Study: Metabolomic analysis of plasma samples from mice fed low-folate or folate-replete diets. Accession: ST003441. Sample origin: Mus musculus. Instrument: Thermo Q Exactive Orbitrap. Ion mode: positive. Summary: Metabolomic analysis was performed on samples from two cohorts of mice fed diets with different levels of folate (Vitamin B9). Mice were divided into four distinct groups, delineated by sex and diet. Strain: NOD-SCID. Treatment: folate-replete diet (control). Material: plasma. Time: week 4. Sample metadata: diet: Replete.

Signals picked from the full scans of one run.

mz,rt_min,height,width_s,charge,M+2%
276.195,16.60,3.3e5,169,-,-
213.094,16.60,1.9e5,135,-,-
215.094,16.60,1.2e5,134,-,-
212.085,16.62,2.7e5,119,-,-
165.088,16.64,1.6e5,128,-,-
212.109,16.64,1.1e5,114,-,-
217.107,16.64,8.8e4,142,-,-
142.948,16.64,8.4e4,202,-,-
230.140,16.68,3.0e5,177,-,-
261.121,16.74,1.1e5,139,-,-
189.113,16.74,9.1e4,141,-,-
239.139,16.76,4.2e5,172,-,-
145.986,16.76,9.5e4,132,-,-
130.159,16.76,7.4e4,150,-,-
194.118,16.78,2.3e5,147,-,-
193.134,16.78,1.2e5,194,-,-
278.903,16.78,8.7e4,180,-,-
162.076,16.78,7.5e4,181,-,-
168.069,16.80,3.5e5,96,-,-
82.014,16.80,1.2e5,281,-,-
274.932,16.84,1.2e5,91,-,-
212.106,16.86,2.6e5,136,-,-
212.081,16.86,1.1e5,54,-,-
105.954,16.86,8.2e4,140,-,-
214.099,16.88,3.0e5,129,-,-
735.696,16.88,8.6e4,7,-,-
233.967,16.88,7.5e4,161,-,-
142.086,16.88,7.5e4,167,-,-
212.013,16.90,1.2e5,56,-,-
226.180,16.90,7.8e4,191,-,-
755.630,16.92,8.0e4,9,-,-
172.116,16.96,1.2e5,162,-,-
241.154,17.02,1.3e5,111,-,-
375.937,17.02,9.0e4,162,-,-
194.085,17.04,2.8e5,123,-,-
257.149,17.04,1.1e5,142,-,-
113.071,17.06,8.7e4,141,-,-
252.048,17.08,1.5e5,86,-,-
173.117,17.10,9.1e4,142,-,-
322.910,17.10,8.2e4,179,-,-
274.944,17.10,8.0e4,90,-,-
84.044,17.10,7.4e4,253,-,-
198.001,17.14,8.7e4,142,-,-
125.107,17.14,7.3e4,107,-,-
110.071,17.16,8.1e4,173,-,-
164.930,17.21,1.3e5,68,-,-
212.081,17.21,9.8e4,19,-,-
235.913,17.27,2.5e5,113,-,-
352.909,17.27,8.6e4,105,-,-
202.180,17.29,1.8e5,138,-,-
166.097,17.29,1.5e5,163,-,-
190.050,17.29,7.3e4,193,-,-
438.841,17.35,7.3e4,41,-,-
172.133,17.37,6.6e5,151,-,-
233.915,17.37,2.5e5,128,-,-
152.047,17.37,2.4e5,124,-,-
445.164,17.37,1.9e5,83,-,-
162.929,17.37,9.7e4,116,-,-
212.175,17.39,1.2e5,38,-,-
109.101,17.41,1.5e5,137,-,-
168.138,17.43,1.6e5,128,-,-
374.903,17.45,1.7e5,95,-,-
212.016,17.45,1.0e5,12,-,-
139.050,17.47,9.6e4,118,-,-
154.044,17.47,9.2e4,128,-,-
143.040,17.49,1.6e5,123,-,-
125.071,17.53,5.4e5,289,-,-
329.005,17.53,1.8e5,248,-,-
296.926,17.53,9.9e4,38,-,-
120.972,17.53,9.0e4,100,-,-
244.933,17.53,8.3e4,103,-,-
208.191,17.53,7.4e4,19,-,-
202.922,17.55,1.9e5,28,-,-
186.944,17.57,2.9e5,44,-,-
236.073,17.57,2.8e5,124,-,-
268.893,17.57,1.2e5,11,-,-
202.934,17.57,7.6e4,19,-,-
226.936,17.59,2.0e5,15,-,-
250.891,17.59,1.2e5,10,-,-
186.912,17.59,1.2e5,10,-,-
308.885,17.59,1.0e5,10,-,-
356.855,17.59,8.6e4,5,-,-
405.199,17.61,3.1e5,95,1,-
292.908,17.61,1.8e5,10,-,-
358.880,17.61,1.4e5,7,-,-
290.884,17.61,1.4e5,7,-,-
464.844,17.61,1.1e5,5,-,-
398.872,17.61,1.0e5,6,-,-
226.904,17.61,8.0e4,6,-,-
371.101,17.63,1.0e5,70,-,-
263.146,17.65,7.4e4,47,-,-
228.007,17.69,9.4e4,8,-,-
146.980,17.71,9.3e5,183,-,-
150.027,17.71,1.2e5,252,-,-
194.115,17.73,3.8e5,17,-,-
362.023,17.73,1.1e5,5,-,-
172.152,17.73,8.1e4,134,-,-
128.993,17.77,7.1e5,6,-,-
203.223,17.77,3.5e5,48,-,-
317.997,17.77,1.6e5,9,-,-
100.076,17.79,1.7e5,104,-,-
252.025,17.81,5.8e5,29,-,-
128.943,17.81,4.7e5,13,-,-
152.128,17.81,2.7e5,432,-,-
103.955,17.81,1.9e5,266,-,-
624.329,17.83,2.3e5,9,-,-
866.724,17.83,2.0e5,6,-,-
497.855,17.85,9.2e5,14,-,-
643.837,17.85,8.3e5,15,-,-
769.809,17.85,5.5e5,15,-,-
824.765,17.85,4.1e5,10,-,-
128.966,17.85,3.9e5,14,-,-
121.966,17.85,2.7e5,148,-,-
504.849,17.85,2.7e5,17,-,-
815.747,17.85,2.6e5,18,-,-
717.831,17.85,2.4e5,15,-,-
214.028,17.85,1.8e5,24,-,-
73.196,17.85,1.8e5,8,-,-
708.310,17.85,1.7e5,18,-,-
466.886,17.85,1.6e5,14,-,-
696.819,17.87,8.1e5,14,-,-
477.846,17.87,7.5e5,15,-,-
729.791,17.87,6.9e5,14,-,-
833.783,17.87,5.9e5,13,-,-
864.782,17.87,5.9e5,13,-,-
784.733,17.87,5.3e5,9,-,-
694.846,17.87,4.8e5,10,-,-
910.721,17.87,4.8e5,5,-,-
939.747,17.87,4.3e5,12,-,-
526.831,17.87,4.2e5,13,-,-
837.721,17.87,4.0e5,15,-,-
553.313,17.87,2.9e5,7,-,-
606.293,17.87,2.7e5,16,-,-
540.349,17.87,2.3e5,13,-,-
689.772,17.87,2.2e5,16,-,-
888.738,17.87,2.2e5,18,-,-
517.865,17.87,2.2e5,13,-,-
208.933,17.87,1.9e5,17,-,-
235.128,17.87,1.9e5,15,-,-
467.357,17.87,1.8e5,8,-,-
208.944,17.87,1.5e5,13,-,-
72.758,17.87,1.5e5,10,-,-
678.768,17.88,1.0e6,16,-,-
656.801,17.88,1.0e6,10,-,-
711.755,17.88,9.8e5,14,-,-
603.819,17.88,9.6e5,13,-,-
727.818,17.88,8.3e5,9,-,-
171.099,17.88,8.2e5,18,-,-
802.782,17.88,8.1e5,7,-,-
687.800,17.88,8.0e5,13,-,-
731.751,17.88,7.8e5,15,-,-
791.791,17.88,7.6e5,16,-,-
718.801,17.88,7.1e5,14,-,-
583.810,17.88,6.7e5,15,2,-
464.858,17.88,5.8e5,15,-,-
667.792,17.88,5.6e5,13,-,-
360.878,17.88,5.1e5,13,-,-
813.773,17.88,5.0e5,12,-,-
855.763,17.88,4.7e5,7,-,-
895.783,17.88,4.5e5,13,-,-
897.756,17.88,4.5e5,14,-,-
875.773,17.88,4.3e5,14,-,-
455.864,17.88,4.2e5,13,-,-
751.773,17.88,4.1e5,14,-,-
848.716,17.88,3.9e5,13,-,-
666.321,17.88,3.2e5,13,-,-
590.855,17.88,3.1e5,13,-,-
520.340,17.88,2.7e5,14,-,-
84.963,17.88,2.7e5,10,-,-
762.763,17.88,2.3e5,21,-,-
679.270,17.88,2.3e5,9,-,-
677.310,17.88,2.1e5,10,-,-
593.330,17.88,1.7e5,12,-,-
75.200,17.88,1.5e5,8,-,-
732.255,17.88,1.5e5,8,-,-
286.928,17.88,1.5e5,9,-,-
70.754,17.88,1.3e5,6,-,-
800.810,17.90,1.0e6,17,-,-
780.801,17.90,8.8e5,13,-,-
981.740,17.90,8.7e5,9,-,-
601.847,17.90,7.4e5,14,-,-
866.758,17.90,6.3e5,9,-,-
528.856,17.90,6.2e5,14,-,-
886.764,17.90,6.2e5,14,-,-
811.801,17.90,5.9e5,13,-,-
954.682,17.90,5.4e5,15,1,-
870.700,17.90,4.9e5,15,-,-
559.855,17.90,4.7e5,14,-,-
959.755,17.90,4.7e5,16,-,-
709.782,17.90,4.6e5,12,-,-
292.920,17.90,3.7e5,15,-,-
700.766,17.90,3.5e5,15,-,-
169.980,17.90,3.5e5,15,-,-
465.886,17.90,3.3e5,13,-,-
778.827,17.90,3.1e5,15,-,-
919.738,17.90,2.8e5,9,-,-
413.873,17.90,2.8e5,12,-,-
908.747,17.90,2.5e5,14,-,-
655.330,17.90,2.5e5,12,2,-
657.303,17.90,2.4e5,10,-,-
